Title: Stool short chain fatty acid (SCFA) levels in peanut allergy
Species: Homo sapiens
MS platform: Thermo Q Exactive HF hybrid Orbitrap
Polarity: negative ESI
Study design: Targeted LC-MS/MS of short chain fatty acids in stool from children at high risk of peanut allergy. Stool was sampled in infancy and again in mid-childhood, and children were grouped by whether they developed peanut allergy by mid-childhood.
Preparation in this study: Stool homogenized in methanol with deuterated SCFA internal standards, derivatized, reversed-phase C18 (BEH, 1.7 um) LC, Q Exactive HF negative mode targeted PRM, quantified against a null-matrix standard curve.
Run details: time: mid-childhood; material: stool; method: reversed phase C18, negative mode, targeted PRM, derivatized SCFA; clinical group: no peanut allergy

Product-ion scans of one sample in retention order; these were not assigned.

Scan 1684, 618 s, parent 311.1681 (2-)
dominant [70-100%]: 311.1680
trace [0-10%]: 69.3457 69.6004 78.2308 80.3943 104.2351 120.2785 135.7285 183.0109 184.0193 195.9599 197.0259

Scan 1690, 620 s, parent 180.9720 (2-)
dominant [70-100%]: 112.9842 136.9823
major [30-70%]: 92.9923
minor [10-30%]: 180.9724

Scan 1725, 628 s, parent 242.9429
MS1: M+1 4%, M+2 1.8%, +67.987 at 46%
dominant [70-100%]: 174.9549
major [30-70%]: 146.9598
trace [0-10%]: 118.9645 181.1583

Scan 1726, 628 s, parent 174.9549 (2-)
dominant [70-100%]: 146.9598
minor [10-30%]: 118.9648
trace [0-10%]: 174.9550

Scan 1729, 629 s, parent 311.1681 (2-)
dominant [70-100%]: 311.1679
minor [10-30%]: 183.0108
trace [0-10%]: 50.3479 141.5362 154.3486 168.0594 184.0187 197.0266 198.0351

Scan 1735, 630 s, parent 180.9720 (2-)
dominant [70-100%]: 112.9842 136.9823
major [30-70%]: 92.9924
minor [10-30%]: 180.9722

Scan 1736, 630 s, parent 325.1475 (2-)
dominant [70-100%]: 183.0110 325.1459
trace [0-10%]: 170.0028 184.0194 197.0260

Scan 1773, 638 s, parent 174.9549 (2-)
dominant [70-100%]: 146.9598
minor [10-30%]: 118.9649
trace [0-10%]: 174.9549

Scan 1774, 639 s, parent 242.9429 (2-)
dominant [70-100%]: 174.9549
major [30-70%]: 146.9598
trace [0-10%]: 118.9644 181.1584

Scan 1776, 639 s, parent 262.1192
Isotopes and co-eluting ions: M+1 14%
dominant [70-100%]: 262.1191
major [30-70%]: 137.0343
trace [0-10%]: 107.0364 151.0497 152.0453 219.1133

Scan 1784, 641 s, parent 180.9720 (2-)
dominant [70-100%]: 112.9842 136.9823
major [30-70%]: 92.9923
minor [10-30%]: 180.9725

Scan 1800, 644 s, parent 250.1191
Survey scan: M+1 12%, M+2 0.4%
dominant [70-100%]: 250.1189
major [30-70%]: 137.0343
minor [10-30%]: 152.0452
trace [0-10%]: 82.0648 107.0362 122.0233 150.0179 151.0500 178.0249 203.1172 207.1126 232.1085
